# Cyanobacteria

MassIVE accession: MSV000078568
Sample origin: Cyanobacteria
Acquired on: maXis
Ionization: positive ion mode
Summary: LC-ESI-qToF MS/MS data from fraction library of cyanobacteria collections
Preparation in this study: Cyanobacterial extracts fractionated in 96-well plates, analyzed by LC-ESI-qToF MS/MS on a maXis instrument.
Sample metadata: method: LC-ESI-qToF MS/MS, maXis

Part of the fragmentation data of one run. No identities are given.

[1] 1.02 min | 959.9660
133.9929:0.018, 269.9803:0.021, 565.9559:0.022, 702.0878:0.030, 792.6683:0.019,
846.5703:0.024, 864.6516:0.015, 940.9794:0.018, 957.9915:0.073, 959.9635:1.000

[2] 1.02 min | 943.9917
203.0682:0.051, 518.2643:0.045, 725.6232:0.060, 730.9622:0.047, 750.6586:0.058,
872.0302:0.046, 943.9911:1.000

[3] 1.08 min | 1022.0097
519.4607:0.076, 519.5333:0.087, 558.4890:0.087, 559.0024:0.066, 560.0098:0.068,
560.5045:0.074, 718.7069:0.068, 823.9811:0.079, 856.7515:0.070, 872.0511:0.063,
903.0096:0.065, 943.9913:1.000, 944.9943:0.136, 945.9876:0.053, 985.0068:0.105

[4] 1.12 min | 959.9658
217.0801:0.047, 301.1777:0.049, 444.4302:0.059, 451.3676:0.049, 501.5188:0.067,
556.7929:0.047, 776.6559:0.059, 812.6909:0.061, 836.5981:0.063, 855.6799:0.057,
866.2854:0.054, 910.2310:0.049, 942.4139:0.051, 950.4534:0.058, 957.7261:0.053,
957.8308:0.049, 957.9954:0.205, 959.9597:1.000

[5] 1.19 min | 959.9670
129.0489:0.052, 729.8261:0.062, 747.1933:0.080, 788.8165:0.068, 805.2292:0.067,
823.1923:0.077, 857.1471:0.064, 885.0252:0.065, 899.1077:0.059, 922.0075:0.056,
943.9902:0.055, 950.0170:0.096, 957.9852:0.516, 959.9618:1.000

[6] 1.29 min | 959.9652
457.9026:0.040, 493.8017:0.039, 763.1804:0.038, 780.1759:0.035, 785.7673:0.048,
808.0499:0.040, 810.9436:0.036, 813.6891:0.038, 847.7275:0.034, 874.9763:0.042,
888.5992:0.035, 941.5091:0.042, 957.9871:0.156, 959.9639:1.000

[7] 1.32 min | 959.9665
319.2285:0.062, 382.0222:0.043, 429.9523:0.057, 565.9786:0.045, 607.7410:0.055,
758.7386:0.057, 768.9645:0.050, 783.1083:0.058, 784.7578:0.053, 821.9193:0.052,
853.2241:0.045, 922.0436:0.043, 957.9937:0.171, 959.9634:1.000

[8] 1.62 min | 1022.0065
295.1906:0.057, 424.4524:0.054, 433.4716:0.068, 528.4947:0.054, 528.9844:0.056,
537.4869:0.075, 539.5052:0.105, 558.4996:0.116, 560.0002:0.072, 565.9741:0.056,
569.4311:0.063, 881.6005:0.057, 882.0674:0.090, 943.9845:1.000, 944.3127:0.056,
944.4613:0.054, 944.8895:0.059, 944.9833:0.227, 946.0189:0.107

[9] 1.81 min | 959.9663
412.4098:0.053, 708.6943:0.045, 710.7357:0.054, 776.7830:0.045, 807.6201:0.051,
809.1989:0.056, 829.8126:0.052, 845.6311:0.048, 922.0197:0.045, 944.9750:0.063,
948.1631:0.036, 957.9855:0.376, 959.9626:1.000

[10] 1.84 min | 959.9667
349.1880:0.050, 430.8524:0.050, 439.8137:0.040, 462.8905:0.059, 465.2744:0.043,
657.7664:0.038, 663.7984:0.044, 760.0328:0.042, 767.1331:0.047, 774.7039:0.048,
834.0892:0.040, 836.7123:0.066, 845.9260:0.051, 849.6639:0.039, 878.6123:0.040,
957.9897:0.225, 959.9634:1.000

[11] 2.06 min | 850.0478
442.8371:0.072, 543.9471:0.049, 563.9636:0.074, 584.7308:0.086, 585.0052:0.084,
616.7437:0.074, 655.9925:0.090, 667.2133:0.117, 675.9778:0.129, 710.6511:0.080,
789.9857:0.086, 807.9951:1.000, 808.9945:0.151, 810.0098:0.086, 850.0496:0.479

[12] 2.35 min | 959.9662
275.0693:0.073, 409.3598:0.048, 424.7969:0.059, 442.4852:0.050, 499.9953:0.049,
738.6763:0.044, 796.6620:0.051, 807.6655:0.044, 839.2767:0.041, 847.7161:0.041,
866.8298:0.043, 866.9998:0.041, 869.8151:0.050, 883.2737:0.044, 906.0980:0.047,
921.9995:0.054, 941.0295:0.041, 949.2015:0.044, 957.9922:0.312, 959.9647:1.000

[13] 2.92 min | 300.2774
101.0775:0.058, 109.1131:0.060, 121.0990:0.053, 124.0450:0.053, 125.0045:0.066,
125.1047:0.063, 140.1415:0.120, 149.0945:0.056, 161.1040:0.061, 184.0666:0.053,
205.1236:0.066, 219.0962:0.134, 220.1005:0.112, 223.0937:0.068, 235.1667:0.094,
239.2330:0.054, 240.9890:0.057, 253.0775:0.059, 262.0174:0.054, 263.7317:0.118,
278.0780:0.058, 300.2756:1.000

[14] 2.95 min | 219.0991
65.9852:0.065, 115.0163:0.052, 123.0407:0.050, 123.1114:0.051, 123.8767:0.072,
127.0417:0.055, 133.0451:0.062, 150.0394:0.063, 155.0312:0.058, 155.1081:0.051,
161.0359:0.059, 163.1212:0.061, 165.0205:0.055, 169.0538:0.060, 178.9470:0.070,
180.0439:0.053, 186.0676:0.053, 187.9265:0.066, 196.9655:0.091, 197.0521:0.054,
217.1037:0.123, 219.0982:1.000

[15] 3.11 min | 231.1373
106.0312:0.066, 111.0825:0.061, 122.1329:0.100, 128.1078:0.097, 139.0740:0.065,
142.1231:0.124, 143.1242:0.052, 151.0378:0.050, 153.0773:0.065, 154.9693:0.058,
156.1368:0.135, 157.1399:0.053, 163.1490:0.083, 169.0772:0.059, 172.9527:0.058,
175.1214:0.065, 190.0525:0.063, 195.1542:0.059, 200.1544:0.051, 212.2009:1.000,
213.2030:0.118, 231.1365:0.106

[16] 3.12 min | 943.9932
144.9127:0.083, 195.1042:0.083, 370.8704:0.079, 393.1661:0.094, 410.2545:0.088,
430.0805:0.075, 433.1486:0.088, 477.2297:0.094, 553.1918:0.075, 574.2383:0.081,
607.7905:0.077, 745.8995:0.102, 827.6987:0.081, 943.9874:1.000

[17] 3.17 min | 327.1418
119.0810:0.035, 162.9739:0.033, 178.0971:0.032, 195.0958:0.027, 203.1389:0.028,
213.0115:0.034, 213.0733:0.061, 215.2307:0.027, 223.0934:0.134, 249.1119:0.027,
250.1038:0.036, 252.1942:0.033, 261.1646:0.036, 267.0986:0.029, 271.1783:0.029,
275.1024:0.029, 284.1146:0.031, 291.1924:0.051, 308.0904:0.035, 319.1291:0.029,
325.1248:0.027, 327.1409:1.000

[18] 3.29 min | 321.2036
117.0811:0.020, 121.0268:0.019, 125.0608:0.019, 133.0957:0.032, 154.0639:0.021,
162.9734:0.051, 163.0756:0.020, 165.0538:0.020, 172.8873:0.020, 173.0155:0.022,
180.9851:0.028, 181.9800:0.031, 240.9870:0.043, 243.1360:0.029, 261.1099:0.026,
287.1656:0.032, 290.9182:0.020, 301.1726:0.030, 303.1912:0.097, 319.1821:0.044,
319.2214:0.054, 321.2034:1.000

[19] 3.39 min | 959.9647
156.1136:0.083, 201.0451:0.086, 287.1317:0.102, 303.0456:0.083, 345.1460:0.088,
434.8775:0.113, 456.1667:0.088, 477.4209:0.096, 591.0863:0.086, 601.4380:0.104,
650.5078:0.086, 667.2286:0.094, 682.2991:0.086, 727.3497:0.088, 732.6519:0.083,
803.2596:0.113, 806.0486:0.096, 885.9198:0.102, 891.6338:0.090, 909.3301:0.088,
957.9874:0.182, 959.9658:1.000

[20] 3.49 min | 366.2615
135.0060:0.066, 165.0512:0.085, 175.0793:0.068, 205.0833:0.138, 205.1266:0.074,
209.0763:0.114, 234.1810:0.172, 234.2203:0.068, 245.1067:0.091, 246.0786:0.066,
301.1776:0.067, 311.1673:0.076, 315.1346:0.066, 317.1339:0.091, 318.1395:0.081,
351.0279:0.079, 361.1607:0.066, 363.0772:0.066, 363.2427:0.080, 364.1866:0.112,
364.2475:0.375, 366.2604:1.000

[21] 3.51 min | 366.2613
126.0909:0.038, 140.0662:0.037, 165.0538:0.057, 180.9852:0.044, 195.0790:0.038,
200.0811:0.046, 207.0974:0.111, 212.9272:0.049, 223.1004:0.046, 234.1809:0.121,
241.0652:0.056, 243.1090:0.041, 261.1098:0.040, 280.1230:0.046, 290.1818:0.044,
299.1534:0.039, 329.1476:0.043, 332.9064:0.038, 350.2733:0.046, 351.2833:0.038,
364.2480:0.170, 366.2598:1.000

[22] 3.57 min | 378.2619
79.0073:0.059, 106.9864:0.054, 137.0534:0.062, 158.1194:0.060, 177.0838:0.058,
189.0797:0.059, 195.1263:0.058, 228.0746:0.069, 234.1768:0.104, 235.1868:0.070,
241.9157:0.058, 289.1791:0.077, 299.0054:0.082, 301.1509:0.067, 322.7767:0.055,
328.0941:0.063, 347.1863:0.082, 353.1603:0.078, 355.1679:0.058, 361.1758:0.055,
376.2437:0.081, 378.2591:1.000

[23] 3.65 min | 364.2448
150.0828:0.069, 161.8628:0.095, 191.1076:0.100, 205.0752:0.072, 225.0459:0.089,
234.1771:0.064, 235.1776:0.076, 245.1116:0.071, 253.0744:0.067, 260.9425:0.072,
275.1155:0.087, 277.0667:0.069, 279.1148:0.092, 301.1291:0.069, 307.1129:0.087,
309.1147:0.074, 324.9005:0.095, 326.0100:0.064, 329.1734:0.071, 343.1042:0.066,
362.2289:1.000, 364.2447:0.214

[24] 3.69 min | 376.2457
47.9440:0.017, 100.0747:0.019, 133.0636:0.016, 156.1460:0.018, 163.1544:0.018,
165.0283:0.018, 165.0584:0.019, 167.0620:0.016, 206.0798:0.015, 212.2018:0.049,
213.2033:0.047, 214.2058:0.042, 234.1790:0.048, 235.1885:0.053, 252.2172:0.019,
280.9899:0.016, 290.9012:0.018, 302.2063:0.028, 340.1613:0.016, 355.1943:0.016,
374.2143:0.016, 376.2448:1.000

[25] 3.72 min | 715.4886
234.1819:0.057, 362.2297:0.587, 363.2311:0.148, 376.2456:1.000, 377.2475:0.240,
378.2487:0.084

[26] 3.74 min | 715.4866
362.2293:0.417, 363.2334:0.067, 376.2458:1.000, 377.2476:0.217

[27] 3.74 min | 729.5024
362.2314:0.100, 376.2453:1.000, 377.2472:0.247, 378.2594:0.061, 392.2388:0.288,
393.2456:0.131

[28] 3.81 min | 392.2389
108.0927:0.070, 127.0355:0.059, 175.0740:0.061, 194.0768:0.059, 223.8919:0.065,
227.1228:0.074, 232.1354:0.062, 234.1867:0.058, 248.2062:0.097, 262.0208:0.059,
270.0715:0.061, 271.8374:0.081, 283.0822:0.070, 296.2140:0.064, 309.1428:0.074,
310.1409:0.068, 335.1654:0.067, 342.3784:0.058, 345.0721:0.078, 356.1889:0.064,
358.1261:0.073, 392.2390:1.000

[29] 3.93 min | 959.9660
249.1760:0.084, 304.8672:0.057, 336.2228:0.057, 343.3475:0.060, 355.1941:0.066,
365.2001:0.057, 397.1183:0.060, 436.9676:0.060, 638.2559:0.063, 688.8338:0.065,
734.7003:0.057, 795.4096:0.069, 798.0163:0.069, 799.6758:0.060, 802.5544:0.065,
845.7700:0.086, 848.4578:0.075, 867.0992:0.078, 916.4800:0.066, 957.9908:0.208,
958.3784:0.057, 959.9642:1.000

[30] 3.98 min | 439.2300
124.9912:0.091, 162.0680:0.073, 177.1288:0.070, 209.1856:0.081, 227.0927:0.078,
261.9015:0.081, 282.9046:0.081, 319.0901:0.075, 350.8935:0.072, 351.1023:0.083,
363.9080:0.081, 368.2454:0.076, 379.1954:0.078, 391.6636:0.085, 391.8645:0.076,
392.2097:0.085, 392.9527:0.078, 401.1679:0.080, 436.2670:0.400, 437.1956:0.179,
437.2672:0.156, 439.2296:1.000

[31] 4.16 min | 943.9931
376.2414:0.120, 378.2658:0.068, 384.0360:0.063, 437.1859:0.043, 437.2255:0.065,
462.4838:0.058, 531.2755:0.070, 570.1293:0.085, 574.7865:0.063, 582.7877:0.077,
601.7941:0.065, 665.7484:0.083, 673.9491:0.058, 698.2684:0.062, 841.7286:0.080,
849.1013:0.060, 893.3279:0.060, 942.2602:0.070, 943.9888:1.000

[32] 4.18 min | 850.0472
226.9548:0.096, 234.1836:0.080, 343.1631:0.090, 355.1641:0.102, 395.1771:0.108,
437.1905:0.206, 438.1906:0.106, 441.2299:0.098, 583.9799:0.084, 593.3237:0.110,
675.9894:0.065, 694.9852:0.071, 723.9877:0.110, 731.7253:0.071, 801.9568:0.082,
807.3711:0.090, 807.7670:0.122, 808.0015:1.000, 809.0090:0.188, 810.0057:0.127,
848.3940:0.073, 850.0389:0.320

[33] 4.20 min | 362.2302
102.1247:0.070, 127.0265:0.072, 161.1319:0.060, 165.0870:0.050, 199.1728:0.055,
211.0638:0.050, 215.0992:0.050, 218.2134:0.061, 246.1815:0.054, 270.1140:0.050,
275.1353:0.056, 282.9047:0.053, 285.1604:0.068, 296.1667:0.053, 300.9046:0.054,
321.1731:0.064, 325.2127:0.106, 328.2635:0.054, 332.6776:0.052, 352.2332:0.054,
360.1916:0.389, 362.2303:1.000

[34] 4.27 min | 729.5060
167.0800:0.045, 234.1825:0.097, 257.0764:0.056, 317.8858:0.042, 369.1742:0.043,
376.2451:1.000, 377.2489:0.269, 378.2601:0.426, 379.1994:0.091, 380.2155:0.042,
439.1505:0.051, 448.9055:0.041, 526.9995:0.052, 611.8500:0.051, 618.7222:0.044,
707.6298:0.041, 711.5903:0.054

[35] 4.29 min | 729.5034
234.1841:0.044, 376.2440:1.000, 377.2481:0.259, 378.2594:0.176, 379.2611:0.052

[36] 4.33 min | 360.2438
136.1206:0.131, 140.8209:0.186, 143.1251:0.173, 165.0893:0.131, 204.8860:0.183,
212.1985:0.279, 213.2034:0.321, 214.2138:0.266, 216.2157:0.141, 315.0496:0.147,
319.2071:0.147, 322.2047:0.125, 323.2094:0.122, 340.1574:0.138, 345.2346:0.138,
350.7369:0.170, 360.2440:1.000

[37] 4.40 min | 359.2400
128.1056:0.100, 142.1206:0.137, 149.0557:0.112, 153.0526:0.084, 163.1619:0.102,
177.1209:0.098, 182.1626:0.082, 185.0428:0.110, 193.0329:0.106, 195.0985:0.110,
212.1975:0.088, 213.2019:0.239, 214.2105:0.086, 219.0257:0.084, 220.9297:0.086,
250.9354:0.114, 265.0677:0.115, 288.9254:0.139, 311.9873:0.082, 343.2296:0.082,
357.2055:0.123, 359.2397:1.000

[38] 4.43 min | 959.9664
253.9587:0.048, 332.2169:0.038, 339.1747:0.052, 349.2378:0.058, 350.2331:0.052,
355.2056:0.038, 379.1957:0.038, 450.8011:0.043, 483.2400:0.040, 541.6017:0.047,
615.1779:0.052, 668.4272:0.050, 680.7197:0.060, 699.2580:0.050, 815.8314:0.040,
840.0671:0.042, 876.3373:0.064, 896.6750:0.044, 910.9456:0.048, 941.9678:0.040,
957.9955:0.183, 959.9639:1.000

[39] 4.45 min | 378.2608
59.9229:0.054, 154.0367:0.041, 155.0909:0.051, 188.0904:0.047, 189.1263:0.048,
200.1207:0.040, 222.1829:0.036, 234.1815:0.171, 235.1809:0.042, 243.9136:0.047,
266.1382:0.048, 294.9173:0.052, 298.1973:0.044, 300.9049:0.045, 301.0637:0.051,
325.0443:0.058, 340.1431:0.042, 353.0483:0.037, 360.2499:0.042, 365.1805:0.037,
376.2460:0.781, 378.2607:1.000

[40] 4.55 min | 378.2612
109.0986:0.019, 110.0946:0.022, 167.0742:0.019, 173.0783:0.021, 205.1494:0.016,
234.1787:0.027, 285.1824:0.020, 290.1683:0.018, 295.1974:0.016, 295.2214:0.019,
301.1741:0.016, 317.1662:0.019, 329.9281:0.017, 331.2345:0.016, 335.9274:0.021,
337.1469:0.017, 339.8750:0.018, 340.2017:0.020, 341.0612:0.021, 364.2880:0.021,
376.2457:0.378, 378.2606:1.000

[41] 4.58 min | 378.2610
234.1860:0.095, 234.2172:0.028, 283.8898:0.030, 298.9178:0.035, 303.1966:0.054,
376.2463:0.679, 378.2601:1.000

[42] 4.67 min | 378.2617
121.0662:0.006, 135.0823:0.007, 167.0671:0.018, 167.0954:0.007, 193.1214:0.006,
206.1140:0.007, 234.1821:0.045, 247.1725:0.006, 277.1728:0.006, 280.7530:0.006,
296.8823:0.006, 297.8570:0.007, 299.1121:0.007, 301.1775:0.006, 307.1408:0.009,
310.9230:0.007, 342.3710:0.006, 346.0562:0.006, 346.9416:0.006, 357.1700:0.006,
376.2452:0.133, 378.2616:1.000

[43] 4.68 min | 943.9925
296.9955:0.055, 306.0953:0.055, 376.1400:0.055, 395.2524:0.080, 414.9642:0.052,
478.2736:0.052, 480.5615:0.066, 687.2260:0.065, 688.4005:0.065, 828.6435:0.053,
850.7263:0.056, 864.2242:0.060, 866.9001:0.066, 873.1759:0.062, 921.9910:0.042,
943.9878:1.000

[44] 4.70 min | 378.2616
90.9002:0.008, 156.1434:0.008, 167.0676:0.020, 189.0961:0.009, 221.1071:0.008,
223.1152:0.008, 226.0173:0.008, 233.1067:0.008, 234.1832:0.053, 235.1847:0.038,
251.9358:0.008, 279.1877:0.009, 323.0735:0.008, 331.1539:0.016, 335.9565:0.008,
339.9189:0.008, 340.8810:0.008, 345.2036:0.009, 356.7901:0.009, 363.8587:0.011,
376.2470:0.112, 378.2611:1.000

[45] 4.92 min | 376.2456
109.0258:0.034, 143.0713:0.029, 155.0709:0.038, 175.1636:0.031, 195.1236:0.038,
220.9326:0.037, 233.1280:0.037, 234.1840:0.080, 263.1273:0.030, 264.1288:0.032,
275.1684:0.030, 291.8727:0.030, 308.9084:0.032, 311.1617:0.044, 314.1849:0.037,
321.9298:0.031, 326.1647:0.034, 329.1426:0.044, 353.8938:0.035, 354.9129:0.032,
366.9253:0.041, 376.2445:1.000

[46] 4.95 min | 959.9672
333.1244:0.022, 376.2481:0.027, 404.2417:0.025, 422.2779:0.030, 586.6622:0.022,
662.9376:0.022, 693.6692:0.039, 696.9650:0.022, 727.8544:0.023, 731.0205:0.023,
748.6632:0.025, 788.7889:0.029, 803.7957:0.022, 804.2979:0.026, 807.3093:0.023,
836.6899:0.022, 886.5775:0.032, 890.6001:0.022, 894.4471:0.023, 940.9660:0.023,
957.9855:0.046, 959.9669:1.000

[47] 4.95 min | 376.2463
165.0491:0.036, 211.0639:0.038, 212.2047:0.034, 225.1744:0.040, 234.1770:0.050,
243.1432:0.041, 251.0773:0.042, 277.1728:0.036, 281.9147:0.035, 287.8877:0.036,
289.0032:0.040, 318.8945:0.037, 322.8947:0.043, 324.1836:0.044, 324.9222:0.044,
330.1400:0.039, 347.1530:0.039, 352.8500:0.035, 359.2348:0.045, 361.2024:0.042,
374.2369:0.060, 376.2460:1.000

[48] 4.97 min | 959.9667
127.0782:0.038, 175.0345:0.033, 317.0029:0.035, 392.2549:0.037, 434.8693:0.033,
450.9785:0.038, 465.8373:0.036, 623.2953:0.034, 650.7668:0.038, 716.7779:0.033,
739.6721:0.036, 757.8730:0.038, 782.2902:0.035, 783.9555:0.033, 797.5950:0.037,
828.9130:0.032, 868.2487:0.033, 873.8172:0.039, 892.3115:0.040, 957.5040:0.044,
957.9967:0.065, 959.9664:1.000

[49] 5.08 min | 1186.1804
265.0124:0.066, 265.1725:0.118, 277.0864:0.068, 293.1865:0.075, 295.1630:0.063,
301.1773:0.060, 624.8411:0.066, 635.3727:0.068, 655.2419:0.085, 707.3647:0.076,
717.3248:0.060, 721.8737:0.061, 740.3916:0.065, 764.2911:0.063, 775.3243:0.065,
799.4447:0.068, 841.9305:0.063, 863.1942:0.068, 943.9894:1.000, 944.9966:0.281,
945.9835:0.061, 1104.3064:0.071

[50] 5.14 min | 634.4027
64.0005:0.124, 142.1278:0.090, 224.1631:0.121, 226.9519:0.092, 239.0872:0.249,
265.1714:0.106, 331.1838:0.078, 339.0279:0.089, 349.1770:0.086, 366.1875:0.132,
369.2775:0.100, 372.0326:0.079, 383.1981:0.089, 393.2962:0.103, 434.2759:0.083,
434.9896:0.075, 442.8705:0.076, 493.2893:0.084, 529.0073:0.076, 600.4330:0.079,
610.5757:0.078, 634.4035:1.000

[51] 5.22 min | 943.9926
148.1264:0.037, 226.9968:0.026, 313.1695:0.030, 351.1097:0.030, 376.9238:0.028,
404.2375:0.028, 499.9017:0.026, 514.8029:0.027, 658.7673:0.035, 680.0392:0.026,
735.2289:0.030, 744.8176:0.030, 785.7449:0.028, 798.7416:0.026, 807.1392:0.026,
816.2117:0.028, 851.3182:0.026, 857.6249:0.026, 877.8987:0.026, 900.2777:0.032,
940.8434:0.027, 943.9897:1.000

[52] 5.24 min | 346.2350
111.0090:0.117, 120.0130:0.108, 154.0860:0.137, 177.0918:0.225, 181.0227:0.154,
213.1306:0.142, 219.0993:0.165, 249.9716:0.117, 251.0899:0.154, 276.1333:0.117,
281.9347:0.191, 288.8881:0.140, 298.9469:0.122, 303.0213:0.117, 320.8914:0.151,
321.2017:0.142, 327.1611:0.111, 329.1476:0.154, 330.1445:0.114, 331.8868:0.120,
344.2226:0.305, 346.2359:1.000

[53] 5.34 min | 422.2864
150.0269:0.085, 156.0068:0.090, 167.0904:0.072, 183.1418:0.074, 194.1019:0.079,
265.0872:0.065, 267.0904:0.087, 288.9221:0.145, 291.2612:0.079, 306.1651:0.099,
327.2333:0.085, 337.1105:0.068, 342.1768:0.076, 345.1942:0.080, 366.9369:0.069,
375.2452:0.068, 377.2450:0.074, 386.7911:0.072, 397.2336:0.096, 402.6947:0.072,
419.2569:0.090, 422.2885:1.000

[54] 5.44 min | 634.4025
212.1959:0.087, 239.0873:0.297, 322.1797:0.110, 328.2310:0.098, 347.1491:0.089,
348.1660:0.085, 349.1737:0.163, 366.1794:0.185, 366.2315:0.085, 379.0791:0.091,
403.2337:0.085, 422.2870:0.170, 423.2844:0.089, 536.7625:0.085, 539.2600:0.096,
546.6013:0.087, 547.3320:0.095, 565.8791:0.102, 585.5440:0.089, 632.3856:0.537,
632.4914:0.091, 634.4014:1.000

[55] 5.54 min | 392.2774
110.0959:0.027, 138.0912:0.031, 156.1017:0.061, 181.1607:0.016, 198.1103:0.026,
216.1241:0.343, 235.1327:0.015, 336.2497:0.025, 347.1813:0.014, 354.2651:0.017,
392.2766:1.000

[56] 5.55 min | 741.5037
161.0258:0.045, 346.2357:0.354, 347.2419:0.071, 348.1809:0.062, 349.2336:0.092,
350.2390:0.040, 376.2565:0.056, 390.2339:0.062, 391.2424:0.053, 394.8410:0.045,
395.1732:0.044, 399.0323:0.051, 418.2546:1.000, 419.2587:0.314, 420.2635:0.067,
422.2994:0.044, 547.7980:0.041

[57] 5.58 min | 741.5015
155.0734:0.079, 345.2176:0.082, 346.1562:0.074, 346.2327:0.432, 347.2389:0.148,
349.1770:0.084, 349.2305:0.212, 372.1132:0.085, 390.2186:0.066, 390.2549:0.077,
391.3133:0.069, 418.2563:1.000, 419.2584:0.273, 420.2599:0.077, 421.2615:0.066,
424.2802:0.066, 432.2376:0.071, 452.2247:0.113, 464.1805:0.077, 646.3562:0.072,
662.4559:0.069, 684.4166:0.069

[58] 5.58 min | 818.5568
376.2464:0.065, 418.2547:1.000, 419.2574:0.844, 420.2620:0.258, 421.2678:0.071,
422.2870:0.481, 423.2898:0.112

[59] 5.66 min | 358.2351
143.0689:0.034, 159.0638:0.046, 160.0700:0.035, 163.1460:0.060, 164.1448:0.038,
175.1452:0.042, 181.1588:0.080, 181.2022:0.037, 267.0317:0.035, 271.1336:0.049,
277.2192:0.034, 279.1913:0.048, 281.2468:0.035, 283.1693:0.036, 288.9114:0.033,
300.1677:0.034, 301.1810:0.037, 311.1610:0.107, 329.2235:0.048, 333.1789:0.034,
343.1338:0.042, 358.2341:1.000

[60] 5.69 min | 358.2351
100.0815:0.012, 107.0482:0.017, 152.1111:0.012, 181.1515:0.012, 187.0082:0.012,
190.0992:0.013, 212.2003:0.019, 213.2108:0.019, 220.9327:0.014, 230.1285:0.020,
244.8812:0.014, 271.1684:0.012, 298.9160:0.012, 309.9132:0.013, 311.1607:0.023,
319.1896:0.011, 332.1879:0.013, 339.3872:0.013, 340.8849:0.011, 341.1495:0.012,
355.2906:0.013, 358.2339:1.000
